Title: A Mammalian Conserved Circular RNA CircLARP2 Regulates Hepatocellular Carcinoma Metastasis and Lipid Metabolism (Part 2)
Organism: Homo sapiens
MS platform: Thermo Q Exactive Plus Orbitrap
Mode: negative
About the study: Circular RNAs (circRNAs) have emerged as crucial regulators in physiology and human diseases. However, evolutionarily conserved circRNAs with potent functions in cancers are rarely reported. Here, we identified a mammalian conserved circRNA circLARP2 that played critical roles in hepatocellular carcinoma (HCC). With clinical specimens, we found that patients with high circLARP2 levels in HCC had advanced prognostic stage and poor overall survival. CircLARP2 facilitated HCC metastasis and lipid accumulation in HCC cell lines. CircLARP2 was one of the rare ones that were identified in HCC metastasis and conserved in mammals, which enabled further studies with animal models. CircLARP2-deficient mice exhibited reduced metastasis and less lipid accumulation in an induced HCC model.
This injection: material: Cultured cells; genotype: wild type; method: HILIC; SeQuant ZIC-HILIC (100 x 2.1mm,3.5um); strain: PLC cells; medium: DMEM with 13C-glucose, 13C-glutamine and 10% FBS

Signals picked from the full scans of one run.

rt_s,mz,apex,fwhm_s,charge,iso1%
213,431.220,9.7e5,2,1,30
213,393.228,3.4e5,2,1,22
214,187.134,5.3e5,2,1,10
214,143.108,1.8e5,2,-,-
214,342.228,4.2e5,2,1,13
214,118.927,4.7e5,3,-,-
214,138.890,1.8e5,33,-,-
215,224.093,3.6e5,2,-,-
215,118.927,4.3e5,1,-,-
216,331.249,2.2e5,2,-,-
216,256.846,2.5e5,75,-,-
217,118.927,4.6e5,2,-,-
218,340.859,3.0e5,31,-,-
218,855.035,8.2e5,2,1,47
218,840.983,2.8e5,2,1,58
218,812.988,2.0e5,2,1,71
219,174.887,2.0e5,95,-,-
220,118.927,4.8e5,7,-,-
220,104.929,2.2e5,105,-,-
220,358.260,2.0e5,3,-,-
221,249.149,2.7e5,2,-,-
221,459.203,5.7e5,2,1,28
222,342.228,5.4e5,2,1,15
222,136.894,4.5e5,83,-,-
223,300.124,5.1e5,2,1,19
223,566.188,8.7e5,2,1,51
223,594.220,6.9e5,2,1,33
223,331.249,3.0e5,2,1,17
223,384.267,4.0e5,2,1,25
223,342.855,2.2e5,31,-,-
224,148.919,4.8e5,109,-,-
224,431.184,3.0e5,2,1,21
224,475.197,2.1e5,2,1,33
225,313.238,5.5e5,2,1,19
225,208.098,2.7e5,2,-,-
225,158.978,1.8e5,7,-,-
226,308.223,3.9e5,2,1,17
226,467.279,2.5e5,2,1,28
226,354.227,2.2e5,2,-,-
226,309.207,1.9e5,4,-,-
226,286.239,7.8e5,2,1,24
226,257.095,8.1e5,2,1,12
227,360.275,7.7e5,2,1,20
227,387.286,1.7e5,2,-,-
228,118.927,4.8e5,6,-,-
228,334.091,2.5e5,2,-,-
228,288.085,2.3e5,2,-,-
228,356.073,2.1e5,2,-,-
229,327.196,3.7e5,2,1,22
229,358.260,2.0e5,3,-,-
229,251.165,2.9e5,2,1,17
229,237.117,2.9e5,5,-,-
229,448.967,2.8e5,4,-,-
230,459.202,2.1e5,2,-,-
230,607.443,2.1e5,2,-,-
230,342.228,3.1e5,4,1,22
230,656.947,2.5e5,4,-,-
231,257.049,2.6e5,2,-,-
232,337.119,2.9e5,9,-,-
233,311.223,9.5e5,4,1,22
233,312.989,2.5e5,2,-,-
233,309.207,5.1e5,2,1,20
234,313.078,2.0e5,2,-,-
234,118.927,5.0e5,7,-,-
234,350.247,4.0e5,2,1,22
234,445.213,1.7e5,3,-,-
235,425.112,2.4e5,2,-,-
235,413.156,2.2e5,2,-,-
235,345.168,1.9e5,2,-,-
235,339.100,1.8e5,2,-,-
236,367.150,4.6e5,2,1,22
236,114.934,9.1e5,20,-,-
236,323.223,6.4e5,2,1,27
236,515.370,2.1e5,2,-,-
237,497.348,6.6e5,3,1,32
238,275.165,1.7e5,2,-,-
239,213.069,2.8e5,2,-,-
239,118.927,4.5e5,1,-,-
239,216.934,1.9e5,73,-,-
239,190.900,1.7e5,37,-,-
240,114.934,9.2e5,10,-,-
241,247.170,9.2e5,2,1,21
242,577.323,2.6e5,2,-,-
242,515.370,2.3e5,3,-,-
245,118.927,4.4e5,2,-,-
245,158.978,1.8e5,2,-,-
245,529.386,2.8e5,2,1,26
246,345.132,9.3e5,2,1,18
246,298.894,2.6e5,73,-,-
246,413.119,2.4e5,2,1,27
246,481.107,1.7e5,2,-,-
246,233.014,1.8e5,2,-,-
247,309.207,5.8e5,3,1,18
247,679.500,1.7e5,2,1,60
248,506.333,2.7e5,2,1,25
248,512.353,2.4e5,2,1,29
248,270.862,7.4e5,74,-,-
248,340.859,2.9e5,39,-,-
249,158.892,2.3e5,67,-,-
249,320.871,2.5e5,54,-,-
